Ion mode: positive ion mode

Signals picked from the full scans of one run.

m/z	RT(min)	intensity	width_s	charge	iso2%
230.992	1.08	2.2e1	6	-	-
102.056	1.09	1.1e1	9	-	-
393.992	1.10	2.8e1	5	-	-
261.059	1.10	1.8e1	4	-	-
369.019	1.10	1.2e1	7	-	-
739.150	1.10	8.1e0	3	-	-
531.075	1.11	2.5e1	5	-	-
189.045	1.11	2.3e1	7	-	-
334.975	1.11	2.2e1	8	-	-
116.075	1.11	1.1e1	4	-	-
131.041	1.11	9.1e0	4	-	-
136.060	1.11	6.1e0	4	-	-
138.060	1.12	1.2e1	3	-	-
394.977	1.12	8.1e0	4	-	-
139.040	1.13	2.5e1	3	-	-
155.002	1.13	7.1e0	6	-	-
114.077	1.13	6.1e0	8	-	-
363.000	1.13	2.9e1	4	-	-
129.025	1.13	1.6e1	5	-	-
202.960	1.13	7.1e0	5	-	-
152.056	1.13	6.8e0	5	-	-
230.997	1.14	1.4e1	4	-	-
102.097	1.14	1.4e1	6	-	-
396.044	1.18	1.9e1	3	-	-
128.951	1.18	1.5e1	4	-	-
114.976	1.18	9.0e0	7	-	-
130.971	1.18	1.5e1	4	-	-
514.132	1.20	1.3e1	5	-	-
233.985	1.20	8.3e0	4	-	-
169.011	1.20	7.1e0	6	-	-
130.968	1.21	1.9e1	5	-	-
102.094	1.21	1.7e1	12	-	-
264.030	1.21	1.4e1	4	-	-
129.020	1.22	1.6e1	3	-	-
161.055	1.22	6.7e0	3	-	-
245.984	1.22	6.1e0	6	-	-
148.060	1.23	2.4e1	3	-	-
115.043	1.23	2.1e1	3	-	-
514.138	1.23	6.1e0	3	-	-
155.005	1.24	1.5e1	4	-	-
152.062	1.25	2.7e1	4	-	-
130.050	1.25	2.0e1	6	-	-
129.024	1.25	1.6e1	4	-	-
169.998	1.29	1.8e1	5	-	-
308.097	1.29	3.6e1	3	-	-
136.064	1.29	3.3e1	3	-	-
275.995	1.29	2.3e1	5	-	-
101.027	1.29	1.2e1	8	-	-
130.087	1.30	1.6e1	2	-	-
109.033	1.30	1.2e1	3	-	-
203.058	1.30	9.1e0	3	-	-
338.106	1.30	5.8e0	4	-	-
115.040	1.31	2.7e1	4	-	-
134.046	1.31	9.1e0	4	-	-
189.042	1.32	2.8e1	10	-	-
124.043	1.32	2.0e1	3	-	-
152.058	1.32	1.3e1	3	-	-
159.965	1.33	7.5e0	6	-	-
451.053	1.34	1.9e1	5	-	-
186.957	1.34	9.1e0	7	-	-
130.969	1.34	1.5e1	4	-	-
114.972	1.34	1.2e1	5	-	-
396.043	1.34	1.1e1	5	-	-
148.061	1.36	1.8e1	6	-	-
171.028	1.36	9.1e0	4	-	-
127.040	1.37	1.0e1	5	-	-
157.016	1.38	2.6e1	6	-	-
141.021	1.38	1.1e1	6	-	-
158.966	1.39	2.8e1	9	-	-
307.030	1.40	8.1e0	8	-	-
104.055	1.40	2.6e1	3	-	-
102.094	1.40	1.8e1	6	-	-
191.020	1.41	1.1e1	3	-	-
261.059	1.42	1.8e1	4	-	-
151.061	1.42	1.2e1	4	-	-
453.969	1.43	9.1e0	4	-	-
465.986	1.44	1.9e1	7	-	-
114.979	1.44	6.1e0	3	-	-
134.047	1.45	7.1e0	6	-	-
125.027	1.48	4.9e1	5	-	-
143.039	1.48	4.1e1	5	-	-
130.053	1.48	3.1e1	3	-	-
673.187	1.48	3.1e1	3	-	-
406.161	1.48	2.6e1	3	-	-
123.012	1.48	1.5e1	4	-	-
202.958	1.48	7.5e0	5	-	-
147.034	1.49	4.5e1	3	-	-
230.995	1.49	3.5e1	3	-	-
277.034	1.49	2.1e1	5	-	-
193.040	1.49	1.4e1	3	-	-
175.026	1.50	3.6e1	3	-	-
201.960	1.51	3.0e1	3	-	-
229.163	1.51	4.8e1	6	-	-
346.130	1.52	2.4e1	5	-	-
130.969	1.55	2.0e1	12	-	-
256.135	1.55	1.8e1	5	-	-
117.942	1.55	8.1e0	9	-	-
115.036	1.55	6.1e0	4	-	-
113.968	1.57	3.4e1	6	-	-
155.003	1.58	1.8e1	6	-	-
